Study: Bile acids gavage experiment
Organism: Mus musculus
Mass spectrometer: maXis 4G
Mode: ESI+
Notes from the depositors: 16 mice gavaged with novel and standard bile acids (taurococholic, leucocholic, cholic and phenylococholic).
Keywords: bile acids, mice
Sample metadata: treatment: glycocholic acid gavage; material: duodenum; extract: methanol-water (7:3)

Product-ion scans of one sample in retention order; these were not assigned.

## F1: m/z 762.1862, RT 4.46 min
480.278 , 100 | 464.281 , 83 | 481.277 , 45 | 498.288 , 26 | 465.285 , 22 | 462.268 , 20 | 496.266 , 19 | 126.025 , 18 | 482.291 , 17 | 466.270 , 15 | 516.291 , 14 | 147.078 , 13 | 478.255 , 13 | 201.123 , 12 | 460.249 , 11 | 522.274 , 10 | 499.288 , 10 | 212.104 , 10 | 203.096 , 9 | 500.310 , 9 | 483.299 , 9 | 471.254 , 8

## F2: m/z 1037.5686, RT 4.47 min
538.280 , 100 | 480.277 , 82 | 496.271 , 55 | 516.299 , 47 | 481.278 , 46 | 522.282 , 41 | 464.279 , 37 | 498.286 , 36 | 536.261 , 28 | 482.282 , 26 | 465.285 , 24 | 539.281 , 23 | 517.304 , 19 | 1037.571 , 17 | 500.292 , 16 | 1015.600 , 16 | 1031.586 , 15 | 518.259 , 14 | 533.324 , 14 | 1033.596 , 14 | 463.268 , 13 | 462.267 , 13

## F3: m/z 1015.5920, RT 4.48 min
480.277 , 100 | 462.265 , 61 | 498.285 , 53 | 464.281 , 50 | 516.296 , 30 | 481.280 , 29 | 496.270 , 20 | 499.289 , 18 | 482.286 , 18 | 463.266 , 15 | 465.286 , 12 | 478.257 , 11 | 460.251 , 8 | 500.296 , 7 | 514.288 , 7 | 517.300 , 6 | 497.275 , 6 | 337.250 , 5 | 479.266 , 5 | 466.281 , 5 | 1015.592 , 4 | 126.024 , 3

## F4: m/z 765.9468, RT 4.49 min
462.266 , 100 | 480.276 , 76 | 498.287 , 50 | 516.296 , 43 | 464.278 , 32 | 481.279 , 24 | 463.269 , 22 | 499.291 , 19 | 496.271 , 11 | 517.296 , 10 | 337.248 , 8 | 483.300 , 7 | 460.248 , 7 | 478.260 , 7 | 465.284 , 6 | 482.283 , 6 | 500.286 , 5 | 518.297 , 5 | 514.275 , 5 | 497.267 , 4 | 466.273 , 4 | 538.271 , 4

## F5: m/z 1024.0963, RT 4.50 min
498.287 , 100 | 516.298 , 95 | 480.276 , 61 | 1015.599 , 49 | 462.264 , 34 | 1016.607 , 27 | 499.288 , 24 | 517.302 , 22 | 514.283 , 18 | 496.270 , 15 | 1017.592 , 14 | 518.300 , 12 | 481.275 , 12 | 463.270 , 8 | 500.281 , 8 | 478.258 , 7 | 1013.563 , 7 | 464.277 , 7 | 497.273 , 7 | 1011.563 , 6 | 999.602 , 6 | 519.306 , 5

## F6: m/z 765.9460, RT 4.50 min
462.265 , 100 | 480.274 , 64 | 498.286 , 61 | 516.296 , 36 | 463.270 , 31 | 464.280 , 22 | 481.280 , 21 | 499.292 , 20 | 517.302 , 14 | 482.280 , 12 | 478.261 , 11 | 337.251 , 10 | 465.280 , 8 | 500.293 , 8 | 496.272 , 4 | 518.297 , 4 | 483.290 , 4 | 460.246 , 3 | 479.268 , 3 | 514.274 , 3

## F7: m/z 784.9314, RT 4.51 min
538.280 , 100 | 462.264 , 89 | 498.288 , 73 | 480.276 , 70 | 539.281 , 41 | 463.268 , 38 | 516.299 , 33 | 499.291 , 27 | 481.280 , 22 | 464.270 , 15 | 337.250 , 15 | 540.275 , 13 | 482.298 , 11 | 517.305 , 10 | 536.261 , 10 | 520.258 , 10 | 500.295 , 9 | 533.314 , 9 | 465.267 , 7 | 502.264 , 6 | 537.263 , 5 | 338.258 , 5

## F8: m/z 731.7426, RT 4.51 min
244.128 , 100 | 245.132 , 18 | 315.168 , 14 | 462.266 , 7 | 699.357 , 6 | 480.269 , 6 | 463.269 , 4 | 243.129 , 4 | 147.075 , 4 | 586.315 , 4 | 464.262 , 4 | 198.119 , 4 | 585.316 , 4 | 343.199 , 4 | 537.342 , 4 | 114.062 , 3 | 129.106 , 3 | 141.101 , 3 | 329.153 , 3 | 468.211 , 3 | 701.358 , 3 | 727.395 , 3

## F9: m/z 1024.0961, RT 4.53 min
516.297 , 100 | 498.285 , 96 | 1015.594 , 47 | 480.275 , 35 | 1016.590 , 29 | 462.270 , 28 | 517.303 , 26 | 499.289 , 23 | 481.281 , 18 | 463.269 , 12 | 500.296 , 11 | 482.275 , 9 | 1017.603 , 8 | 1013.572 , 8 | 518.294 , 7 | 1018.610 , 6 | 464.276 , 6 | 514.278 , 5 | 997.596 , 4 | 338.246 , 4 | 1011.565 , 4 | 1014.564 , 4

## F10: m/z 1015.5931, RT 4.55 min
462.266 , 100 | 480.276 , 71 | 498.285 , 59 | 516.296 , 32 | 499.290 , 22 | 463.268 , 21 | 481.276 , 17 | 464.273 , 12 | 482.286 , 8 | 517.301 , 8 | 500.289 , 8 | 337.250 , 6 | 518.295 , 4 | 465.271 , 3 | 1015.583 , 3 | 466.273 , 2 | 480.225 , 2

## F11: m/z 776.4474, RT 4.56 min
462.265 , 100 | 480.275 , 68 | 498.286 , 65 | 516.296 , 35 | 463.269 , 31 | 481.279 , 22 | 499.291 , 21 | 517.301 , 12 | 337.251 , 10 | 464.264 , 9 | 482.278 , 8 | 500.288 , 7 | 518.299 , 4 | 338.256 , 2 | 501.292 , 2

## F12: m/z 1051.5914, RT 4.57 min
1031.589 , 100 | 1032.593 , 62 | 533.321 , 57 | 516.296 , 56 | 498.285 , 37 | 1033.590 , 31 | 462.265 , 24 | 517.304 , 20 | 480.273 , 18 | 538.282 , 15 | 534.326 , 13 | 1034.592 , 12 | 535.326 , 10 | 499.289 , 9 | 481.275 , 8 | 500.292 , 8 | 463.268 , 7 | 1035.595 , 5 | 482.273 , 5 | 518.305 , 5 | 536.316 , 4 | 539.280 , 3

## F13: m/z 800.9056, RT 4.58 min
462.263 , 100 | 480.278 , 50 | 498.285 , 46 | 516.305 , 41 | 463.272 , 17 | 499.297 , 12 | 517.303 , 10 | 533.326 , 10 | 481.272 , 9 | 539.293 , 9 | 464.266 , 8 | 516.189 , 6 | 462.205 , 6 | 500.274 , 5 | 616.269 , 5 | 498.227 , 5 | 187.143 , 5 | 482.287 , 5 | 476.216 , 5 | 465.268 , 5 | 538.260 , 5 | 395.247 , 5

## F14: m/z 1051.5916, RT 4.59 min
1031.590 , 100 | 1032.593 , 67 | 516.297 , 65 | 533.327 , 51 | 498.286 , 48 | 1033.595 , 28 | 517.301 , 24 | 480.274 , 23 | 462.265 , 21 | 534.327 , 21 | 538.285 , 18 | 499.289 , 13 | 1034.602 , 11 | 463.269 , 9 | 518.297 , 8 | 481.279 , 7 | 500.288 , 6 | 539.282 , 6 | 535.326 , 5 | 464.268 , 3 | 1049.619 , 3 | 1035.607 , 3

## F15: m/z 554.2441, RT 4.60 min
554.244 , 100 | 536.237 , 23 | 148.008 , 11 | 538.247 , 11 | 217.138 , 9 | 518.216 , 7 | 338.268 , 7 | 462.258 , 6 | 253.197 , 5 | 502.247 , 5 | 409.215 , 5 | 157.080 , 5 | 307.192 , 5 | 397.232 , 5 | 227.172 , 5 | 226.173 , 5 | 130.063 , 5 | 278.142 , 5 | 344.161 , 5 | 243.136 , 4 | 227.140 , 4 | 342.176 , 4

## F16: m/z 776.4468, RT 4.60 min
462.265 , 100 | 480.276 , 70 | 498.287 , 61 | 516.297 , 36 | 463.269 , 30 | 481.280 , 23 | 499.289 , 19 | 517.301 , 11 | 337.252 , 10 | 464.268 , 8 | 482.277 , 7 | 500.290 , 6 | 518.299 , 4 | 338.257 , 2

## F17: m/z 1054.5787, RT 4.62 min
516.299 , 100 | 538.280 , 87 | 498.287 , 78 | 1031.599 , 70 | 462.269 , 61 | 1054.574 , 61 | 533.324 , 53 | 1033.590 , 52 | 1032.593 , 49 | 480.275 , 42 | 517.298 , 35 | 1034.595 , 27 | 463.269 , 23 | 481.284 , 22 | 539.273 , 21 | 534.328 , 21 | 518.294 , 20 | 499.292 , 17 | 535.324 , 14 | 536.320 , 13 | 1035.577 , 12 | 337.252 , 11

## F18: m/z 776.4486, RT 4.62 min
462.266 , 100 | 480.277 , 72 | 498.287 , 66 | 516.297 , 36 | 463.269 , 32 | 481.279 , 22 | 499.291 , 21 | 464.267 , 10 | 337.251 , 10 | 517.299 , 10 | 482.278 , 7 | 500.287 , 7 | 338.257 , 4 | 518.298 , 4 | 538.281 , 2 | 465.268 , 2

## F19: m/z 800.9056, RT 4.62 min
462.262 , 100 | 480.274 , 89 | 498.290 , 44 | 516.304 , 27 | 463.265 , 23 | 337.251 , 20 | 538.286 , 16 | 481.273 , 16 | 533.320 , 16 | 464.266 , 15 | 517.291 , 15 | 534.332 , 11 | 499.308 , 9 | 500.310 , 7 | 499.282 , 7 | 569.362 , 6 | 569.209 , 5 | 534.196 , 5 | 136.078 , 5 | 272.168 , 5 | 551.190 , 5 | 313.191 , 5

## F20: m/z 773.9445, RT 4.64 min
462.265 , 100 | 480.276 , 74 | 498.287 , 69 | 516.296 , 40 | 463.268 , 31 | 481.279 , 24 | 499.289 , 21 | 517.299 , 12 | 337.251 , 10 | 464.265 , 7 | 500.290 , 6 | 482.280 , 6 | 518.297 , 3 | 338.256 , 3

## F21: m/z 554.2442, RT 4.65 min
554.243 , 100 | 536.231 , 15 | 148.006 , 7 | 413.258 , 7 | 229.160 , 6 | 217.156 , 6 | 163.979 , 5 | 518.216 , 5 | 484.247 , 5 | 292.125 , 4 | 173.130 , 4 | 551.202 , 4 | 268.165 , 4 | 284.135 , 4 | 462.261 , 4 | 129.108 , 4 | 378.259 , 4 | 502.248 , 4 | 201.162 , 3 | 484.182 , 3 | 485.243 , 3 | 538.849 , 3

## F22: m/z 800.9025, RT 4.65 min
462.267 , 100 | 498.291 , 82 | 480.279 , 59 | 516.295 , 46 | 517.304 , 28 | 463.266 , 27 | 481.276 , 26 | 499.292 , 22 | 462.214 , 19 | 551.201 , 16 | 337.251 , 15 | 500.291 , 11 | 464.273 , 10 | 533.316 , 9 | 538.275 , 9 | 501.295 , 9 | 502.263 , 8 | 339.272 , 8 | 482.275 , 7 | 552.197 , 6 | 534.331 , 6 | 539.300 , 6

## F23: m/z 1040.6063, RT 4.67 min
1031.590 , 100 | 1032.598 , 69 | 516.299 , 40 | 498.286 , 39 | 533.327 , 36 | 1033.598 , 28 | 480.274 , 20 | 462.263 , 17 | 517.297 , 16 | 499.294 , 16 | 538.280 , 15 | 534.329 , 11 | 518.296 , 8 | 1034.592 , 8 | 463.265 , 8 | 539.281 , 5 | 535.324 , 5 | 1035.592 , 5 | 481.290 , 4 | 1015.604 , 4 | 1013.572 , 3 | 541.281 , 2

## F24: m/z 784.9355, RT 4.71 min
538.281 , 100 | 462.266 , 72 | 480.277 , 55 | 498.286 , 51 | 539.284 , 32 | 516.298 , 28 | 463.269 , 26 | 481.282 , 16 | 517.299 , 15 | 499.289 , 13 | 464.270 , 10 | 540.279 , 9 | 358.201 , 8 | 520.270 , 7 | 533.329 , 5 | 538.199 , 5 | 518.296 , 4 | 209.135 , 4 | 482.269 , 4 | 541.294 , 3 | 414.265 , 3 | 448.209 , 3

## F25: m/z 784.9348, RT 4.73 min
538.281 , 100 | 498.287 , 78 | 462.264 , 72 | 480.274 , 64 | 516.298 , 48 | 539.283 , 29 | 463.269 , 22 | 499.287 , 19 | 520.270 , 14 | 540.276 , 12 | 481.279 , 11 | 517.298 , 8 | 464.267 , 7 | 500.289 , 7 | 482.268 , 6 | 502.258 , 6 | 413.275 , 5 | 337.247 , 4 | 462.215 , 4 | 358.191 , 4 | 538.183 , 3 | 533.324 , 3

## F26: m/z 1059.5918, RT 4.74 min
516.299 , 100 | 533.320 , 69 | 498.285 , 55 | 1031.592 , 44 | 1032.583 , 36 | 462.263 , 33 | 499.286 , 31 | 480.274 , 30 | 517.295 , 24 | 538.279 , 22 | 1054.570 , 15 | 481.286 , 14 | 534.325 , 14 | 464.270 , 13 | 539.290 , 12 | 1033.597 , 11 | 1053.603 , 11 | 482.303 , 10 | 1053.560 , 10 | 540.295 , 9 | 536.309 , 8 | 541.287 , 8

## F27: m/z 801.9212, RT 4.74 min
462.264 , 100 | 480.275 , 63 | 498.285 , 39 | 463.267 , 31 | 516.290 , 30 | 481.275 , 27 | 538.279 , 24 | 533.326 , 23 | 499.294 , 21 | 534.321 , 14 | 517.300 , 13 | 464.276 , 11 | 126.028 , 7 | 540.278 , 7 | 551.209 , 6 | 552.213 , 6 | 337.253 , 5 | 482.293 , 5 | 631.629 , 5 | 320.239 , 5 | 327.254 , 5 | 501.306 , 4

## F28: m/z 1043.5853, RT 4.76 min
1031.590 , 100 | 516.296 , 71 | 1032.601 , 48 | 533.321 , 45 | 498.285 , 44 | 480.275 , 30 | 538.280 , 29 | 517.298 , 23 | 1033.594 , 23 | 462.269 , 20 | 499.286 , 17 | 1034.584 , 14 | 534.326 , 10 | 539.283 , 10 | 482.278 , 7 | 500.265 , 7 | 1035.553 , 7 | 463.268 , 7 | 1015.583 , 6 | 518.290 , 6 | 464.275 , 6 | 1013.607 , 5

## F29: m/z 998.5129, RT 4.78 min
462.267 , 100 | 480.276 , 78 | 498.285 , 50 | 463.269 , 39 | 481.278 , 23 | 516.298 , 17 | 337.248 , 11 | 499.297 , 10 | 464.279 , 9 | 482.282 , 8 | 517.297 , 6 | 500.293 , 6 | 307.187 , 5 | 338.255 , 4 | 500.232 , 3 | 538.287 , 3 | 496.266 , 3 | 126.029 , 3 | 450.273 , 2 | 120.086 , 2

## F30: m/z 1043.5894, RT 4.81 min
516.294 , 100 | 1031.597 , 100 | 533.321 , 78 | 462.267 , 53 | 498.290 , 48 | 1032.588 , 41 | 480.273 , 37 | 538.283 , 31 | 1033.589 , 26 | 517.300 , 21 | 534.329 , 19 | 499.298 , 15 | 499.279 , 14 | 463.281 , 13 | 481.288 , 12 | 518.303 , 12 | 500.291 , 12 | 464.270 , 11 | 337.253 , 11 | 533.273 , 10 | 535.335 , 10 | 482.281 , 10

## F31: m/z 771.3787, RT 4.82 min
462.266 , 100 | 480.276 , 39 | 303.170 , 26 | 463.268 , 21 | 337.251 , 19 | 180.103 , 18 | 356.134 , 17 | 498.283 , 14 | 481.280 , 12 | 516.301 , 11 | 304.175 , 7 | 464.272 , 7 | 499.290 , 6 | 338.253 , 6 | 319.247 , 6 | 355.262 , 4 | 227.141 , 4 | 357.139 , 4 | 481.214 , 3 | 482.279 , 3 | 229.158 , 3 | 470.259 , 3

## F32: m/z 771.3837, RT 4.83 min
462.264 , 100 | 480.277 , 51 | 463.266 , 31 | 303.169 , 24 | 337.248 , 19 | 498.292 , 18 | 180.102 , 16 | 481.280 , 13 | 356.131 , 12 | 516.298 , 12 | 338.255 , 7 | 464.265 , 6 | 227.143 , 5 | 319.242 , 5 | 126.023 , 5 | 355.260 , 5 | 517.293 , 4 | 481.227 , 4 | 499.298 , 4 | 482.266 , 3 | 305.186 , 3 | 465.251 , 3

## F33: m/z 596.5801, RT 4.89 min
235.107 , 100 | 554.246 , 43 | 263.101 , 35 | 236.107 , 30 | 439.230 , 20 | 284.174 , 20 | 129.104 , 19 | 141.105 , 17 | 364.154 , 16 | 120.085 , 15 | 539.327 , 14 | 171.109 , 14 | 147.115 , 13 | 110.074 , 13 | 147.076 , 13 | 264.105 , 12 | 175.088 , 12 | 199.151 , 11 | 574.240 , 10 | 169.099 , 10 | 271.147 , 10 | 228.139 , 10

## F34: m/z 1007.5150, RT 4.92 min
462.261 , 100 | 480.276 , 55 | 538.278 , 55 | 498.283 , 54 | 430.292 , 32 | 412.284 , 29 | 539.279 , 27 | 466.321 , 24 | 463.272 , 23 | 488.302 , 22 | 520.262 , 20 | 1007.505 , 20 | 337.255 , 20 | 448.306 , 16 | 516.309 , 14 | 517.311 , 14 | 481.278 , 13 | 499.291 , 12 | 431.302 , 12 | 489.303 , 12 | 413.288 , 11 | 540.276 , 11

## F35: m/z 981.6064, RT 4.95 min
430.293 , 100 | 466.314 , 93 | 412.282 , 75 | 448.303 , 58 | 462.265 , 50 | 498.285 , 40 | 480.275 , 39 | 467.317 , 29 | 431.296 , 27 | 413.286 , 23 | 516.297 , 20 | 449.306 , 17 | 481.277 , 14 | 463.269 , 14 | 337.250 , 11 | 499.290 , 11 | 981.608 , 10 | 468.318 , 5 | 517.299 , 5 | 432.303 , 5 | 464.268 , 4 | 338.252 , 3

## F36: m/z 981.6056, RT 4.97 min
466.314 , 100 | 430.292 , 91 | 412.282 , 75 | 448.303 , 60 | 462.264 , 49 | 480.277 , 42 | 498.286 , 38 | 431.295 , 32 | 467.316 , 32 | 413.286 , 21 | 516.296 , 21 | 449.307 , 18 | 481.278 , 15 | 463.268 , 13 | 337.251 , 12 | 981.609 , 12 | 499.292 , 10 | 517.300 , 6 | 414.290 , 5 | 500.291 , 5 | 432.299 , 4 | 464.266 , 3

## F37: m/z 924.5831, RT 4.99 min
922.010 , 100 | 923.013 , 23 | 462.265 , 16 | 480.275 , 15 | 498.285 , 8 | 463.273 , 7 | 481.278 , 5 | 516.299 , 3 | 499.285 , 3 | 921.854 , 2 | 464.272 , 2 | 337.254 , 2

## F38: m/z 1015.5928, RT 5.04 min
462.266 , 100 | 480.275 , 60 | 498.285 , 53 | 516.303 , 32 | 481.282 , 28 | 463.268 , 27 | 538.278 , 16 | 499.290 , 14 | 337.248 , 13 | 482.275 , 11 | 465.289 , 9 | 517.297 , 8 | 464.279 , 8 | 129.105 , 8 | 533.316 , 7 | 539.292 , 5 | 136.073 , 5 | 183.149 , 5 | 890.674 , 5 | 540.289 , 4 | 430.283 , 4 | 159.092 , 4

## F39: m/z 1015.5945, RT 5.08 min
462.266 , 100 | 498.288 , 93 | 480.278 , 92 | 516.296 , 51 | 464.278 , 38 | 463.267 , 36 | 481.280 , 32 | 499.293 , 26 | 482.284 , 17 | 500.296 , 15 | 517.298 , 14 | 337.253 , 13 | 1015.603 , 11 | 538.271 , 9 | 465.270 , 9 | 995.637 , 7 | 120.085 , 7 | 518.301 , 7 | 68.056 , 6 | 501.307 , 6 | 520.268 , 5 | 483.281 , 5

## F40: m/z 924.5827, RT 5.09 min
922.009 , 100 | 923.023 , 26 | 462.264 , 10 | 480.277 , 7 | 230.113 , 7 | 463.268 , 6 | 921.922 , 6 | 120.085 , 5 | 498.285 , 5 | 136.076 , 4 | 481.283 , 2 | 516.298 , 2 | 465.273 , 2 | 86.101 , 2

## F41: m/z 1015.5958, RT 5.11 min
462.266 , 100 | 480.277 , 72 | 498.289 , 72 | 464.282 , 47 | 516.298 , 42 | 463.269 , 26 | 482.286 , 23 | 499.285 , 22 | 481.279 , 21 | 465.277 , 16 | 517.308 , 14 | 500.305 , 9 | 538.275 , 8 | 483.295 , 5 | 337.256 , 5 | 518.310 , 5 | 466.277 , 4 | 480.341 , 3 | 501.297 , 3 | 502.315 , 3 | 1013.607 , 2 | 481.349 , 2

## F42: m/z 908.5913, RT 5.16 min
464.281 , 100 | 482.293 , 22 | 465.285 , 21 | 483.295 , 6 | 500.296 , 5 | 466.284 , 5 | 480.277 , 4 | 462.267 , 4 | 484.287 , 3 | 501.303 , 2 | 498.289 , 2

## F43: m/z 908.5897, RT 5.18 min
464.280 , 100 | 482.291 , 26 | 465.285 , 25 | 500.305 , 10 | 466.281 , 7 | 483.286 , 6 | 462.262 , 6 | 463.265 , 4 | 339.262 , 3 | 463.293 , 3 | 480.277 , 3 | 481.279 , 2 | 233.166 , 2 | 467.296 , 2

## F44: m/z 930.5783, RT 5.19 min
522.284 , 100 | 464.284 , 42 | 120.085 , 34 | 129.104 , 33 | 504.273 , 32 | 486.267 , 26 | 465.281 , 25 | 244.089 , 25 | 462.263 , 24 | 482.283 , 19 | 523.294 , 19 | 86.102 , 17 | 463.274 , 14 | 136.080 , 13 | 102.059 , 12 | 173.132 , 12 | 240.131 , 11 | 244.132 , 11 | 357.137 , 11 | 229.114 , 11 | 480.276 , 11 | 171.112 , 10

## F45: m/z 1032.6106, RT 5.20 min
516.296 , 100 | 498.288 , 90 | 500.304 , 76 | 533.323 , 75 | 464.280 , 72 | 480.275 , 68 | 1015.586 , 63 | 517.304 , 60 | 482.295 , 43 | 1032.600 , 38 | 1016.597 , 37 | 462.268 , 36 | 522.289 , 34 | 538.277 , 33 | 999.594 , 25 | 499.291 , 25 | 534.331 , 24 | 465.285 , 23 | 1000.615 , 19 | 1017.588 , 19 | 501.315 , 18 | 463.266 , 17

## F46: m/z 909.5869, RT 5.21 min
464.282 , 100 | 465.285 , 39 | 482.288 , 23 | 466.283 , 14 | 483.288 , 12 | 462.259 , 9 | 500.305 , 8 | 244.094 , 7 | 159.087 , 6 | 136.078 , 6 | 538.281 , 5 | 339.268 , 5 | 486.251 , 5 | 86.099 , 4 | 183.147 , 4 | 215.181 , 4 | 501.298 , 4 | 498.296 , 4 | 101.076 , 4 | 213.150 , 4 | 228.131 , 4 | 214.161 , 4

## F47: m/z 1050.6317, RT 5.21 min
464.277 , 100 | 500.303 , 46 | 482.293 , 40 | 462.265 , 32 | 538.275 , 32 | 516.298 , 32 | 465.286 , 32 | 533.322 , 31 | 522.283 , 30 | 1037.564 , 27 | 498.289 , 27 | 480.272 , 24 | 463.266 , 23 | 1038.566 , 17 | 1015.600 , 14 | 1032.590 , 14 | 501.304 , 13 | 466.278 , 13 | 1031.617 , 13 | 517.310 , 12 | 534.317 , 11 | 999.604 , 11

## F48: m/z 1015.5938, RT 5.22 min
464.281 , 100 | 462.264 , 77 | 500.303 , 72 | 480.276 , 70 | 498.288 , 65 | 516.298 , 45 | 482.291 , 43 | 465.287 , 28 | 501.307 , 23 | 463.268 , 23 | 499.291 , 18 | 481.276 , 15 | 1015.597 , 15 | 517.305 , 13 | 522.290 , 9 | 483.294 , 9 | 337.250 , 8 | 999.609 , 7 | 466.285 , 5 | 538.284 , 4 | 518.300 , 4 | 357.136 , 4

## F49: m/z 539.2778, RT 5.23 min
148.006 , 100 | 484.242 , 22 | 413.261 , 18 | 504.269 , 15 | 395.251 , 14 | 502.266 , 13 | 520.261 , 12 | 502.219 , 11 | 279.211 , 10 | 486.256 , 9 | 149.004 , 8 | 503.259 , 7 | 518.202 , 6 | 128.024 , 6 | 485.260 , 6 | 396.258 , 6 | 522.286 , 6 | 337.256 , 6 | 520.196 , 6 | 414.258 , 6 | 465.252 , 5 | 377.243 , 5

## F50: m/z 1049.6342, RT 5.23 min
464.280 , 100 | 500.302 , 45 | 465.287 , 25 | 482.293 , 24 | 462.264 , 17 | 1037.572 , 16 | 522.281 , 16 | 999.596 , 14 | 533.325 , 14 | 480.277 , 12 | 516.299 , 12 | 463.269 , 12 | 1000.603 , 11 | 1031.598 , 11 | 1015.591 , 10 | 517.325 , 10 | 538.282 , 9 | 483.294 , 8 | 218.147 , 8 | 498.279 , 8 | 1032.600 , 7 | 534.327 , 7

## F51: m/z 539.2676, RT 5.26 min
148.006 , 100 | 413.264 , 26 | 502.247 , 16 | 484.250 , 16 | 520.236 , 14 | 395.254 , 12 | 359.233 , 9 | 485.249 , 9 | 149.004 , 7 | 396.262 , 7 | 337.258 , 6 | 486.265 , 5 | 522.297 , 5 | 340.293 , 5 | 463.264 , 5 | 504.261 , 5 | 96.092 , 5 | 415.271 , 5 | 107.093 , 4 | 522.204 , 4 | 518.216 , 4 | 185.130 , 4

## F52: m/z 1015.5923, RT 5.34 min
464.281 , 100 | 462.265 , 78 | 480.275 , 55 | 500.301 , 55 | 498.287 , 54 | 482.291 , 45 | 516.295 , 31 | 465.287 , 27 | 463.270 , 17 | 499.291 , 17 | 501.304 , 15 | 481.280 , 14 | 517.303 , 13 | 483.297 , 11 | 522.280 , 11 | 466.291 , 7 | 136.077 , 7 | 484.298 , 7 | 538.273 , 6 | 337.249 , 6 | 523.285 , 6 | 502.296 , 5

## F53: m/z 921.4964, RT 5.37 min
516.298 , 100 | 498.288 , 74 | 480.276 , 45 | 500.301 , 40 | 462.266 , 28 | 514.263 , 17 | 321.204 , 17 | 517.324 , 11 | 515.264 , 11 | 481.279 , 11 | 499.289 , 11 | 482.286 , 9 | 464.280 , 8 | 908.592 , 6 | 337.249 , 5 | 373.274 , 5 | 136.078 , 4 | 463.265 , 4 | 244.158 , 4 | 465.295 , 4 | 374.280 , 3 | 426.317 , 3

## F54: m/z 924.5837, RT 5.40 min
922.011 , 100 | 462.266 , 95 | 480.275 , 77 | 498.285 , 53 | 464.279 , 45 | 463.271 , 30 | 500.300 , 26 | 516.299 , 26 | 923.015 , 20 | 481.281 , 18 | 482.285 , 18 | 499.290 , 16 | 321.204 , 12 | 337.250 , 11 | 465.284 , 8 | 517.306 , 8 | 501.302 , 7 | 466.282 , 6 | 483.290 , 6 | 355.261 , 4 | 289.177 , 4 | 373.277 , 4

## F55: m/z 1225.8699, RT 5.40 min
373.272 , 100 | 817.581 , 95 | 818.582 , 59 | 355.260 , 24 | 374.277 , 20 | 799.569 , 15 | 800.574 , 10 | 391.279 , 9 | 817.489 , 8 | 819.592 , 7 | 464.269 , 6 | 374.219 , 6 | 500.306 , 5 | 392.279 , 5 | 781.555 , 5 | 356.264 , 5 | 361.163 , 5 | 516.305 , 5 | 533.321 , 4 | 801.576 , 4 | 1130.600 , 4 | 407.174 , 4

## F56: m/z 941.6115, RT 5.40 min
516.296 , 100 | 498.287 , 73 | 480.277 , 53 | 533.324 , 49 | 462.266 , 39 | 517.302 , 27 | 499.285 , 26 | 481.278 , 24 | 534.328 , 21 | 538.276 , 14 | 373.275 , 10 | 518.298 , 10 | 500.287 , 9 | 464.274 , 8 | 518.326 , 8 | 463.269 , 8 | 337.252 , 6 | 120.085 , 6 | 482.286 , 6 | 479.281 , 6 | 129.106 , 6 | 520.264 , 5

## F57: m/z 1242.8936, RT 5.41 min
426.319 , 100 | 817.580 , 67 | 818.586 , 37 | 834.611 , 33 | 427.323 , 23 | 373.271 , 15 | 835.613 , 13 | 839.563 , 11 | 819.602 , 8 | 836.612 , 8 | 355.270 , 7 | 374.270 , 6 | 427.286 , 5 | 533.320 , 5 | 391.293 , 5 | 462.263 , 4 | 463.273 , 4 | 431.275 , 4 | 429.334 , 4 | 1130.376 , 4 | 161.135 , 4 | 520.282 , 4

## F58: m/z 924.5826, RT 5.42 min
922.012 , 100 | 462.265 , 33 | 923.014 , 26 | 480.277 , 23 | 464.282 , 16 | 498.286 , 14 | 500.303 , 11 | 516.296 , 10 | 463.266 , 10 | 482.288 , 9 | 481.288 , 7 | 499.288 , 7 | 501.307 , 4 | 483.293 , 3 | 465.285 , 3 | 500.263 , 3 | 136.076 , 3 | 465.251 , 3 | 373.270 , 2 | 517.324 , 2 | 169.136 , 2 | 355.253 , 2

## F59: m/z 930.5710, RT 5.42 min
522.284 , 100 | 523.283 , 30 | 524.287 , 25 | 464.270 , 18 | 462.271 , 15 | 520.266 , 14 | 129.103 , 13 | 501.302 , 13 | 465.279 , 12 | 482.297 , 12 | 504.282 , 12 | 502.284 , 11 | 525.281 , 11 | 337.258 , 10 | 519.230 , 10 | 313.111 , 9 | 244.097 , 9 | 242.146 , 9 | 522.229 , 9 | 500.312 , 8 | 499.300 , 8 | 463.262 , 8

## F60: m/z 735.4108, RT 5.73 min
184.071 , 100 | 268.226 , 30 | 424.280 , 22 | 244.092 , 20 | 493.300 , 19 | 226.082 , 17 | 355.259 , 17 | 258.102 , 12 | 511.310 , 12 | 185.078 , 12 | 171.073 , 12 | 157.063 , 12 | 425.287 , 11 | 406.278 , 11 | 414.299 , 11 | 207.095 , 9 | 396.278 , 9 | 269.229 , 9 | 175.069 , 9 | 442.300 , 8 | 159.099 , 8 | 201.127 , 8

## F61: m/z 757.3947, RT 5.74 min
299.139 , 100 | 475.169 , 38 | 184.073 , 24 | 129.105 , 13 | 583.259 , 11 | 300.140 , 10 | 227.108 , 10 | 130.070 , 9 | 287.133 , 7 | 185.093 , 6 | 280.164 , 6 | 475.131 , 6 | 230.118 , 6 | 384.234 , 6 | 120.078 , 5 | 560.264 , 5 | 268.142 , 5 | 337.154 , 5 | 451.275 , 5 | 189.087 , 5 | 84.086 , 5 | 181.057 , 5

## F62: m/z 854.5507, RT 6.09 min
540.302 , 100 | 104.112 , 39 | 541.306 , 31 | 481.230 , 31 | 437.192 , 22 | 482.231 , 7 | 119.089 , 6 | 335.259 , 6 | 542.306 , 6 | 135.081 , 5 | 86.098 , 5 | 105.114 , 5 | 136.081 , 4 | 517.287 , 4 | 184.070 , 4 | 83.055 , 4 | 483.237 , 4 | 518.310 , 4 | 229.113 , 4 | 516.303 , 4 | 329.168 , 3 | 484.166 , 3

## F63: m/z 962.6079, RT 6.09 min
540.303 , 100 | 541.302 , 28 | 104.111 , 17 | 481.229 , 13 | 542.312 , 7 | 482.234 , 2 | 184.073 , 2 | 516.310 , 2
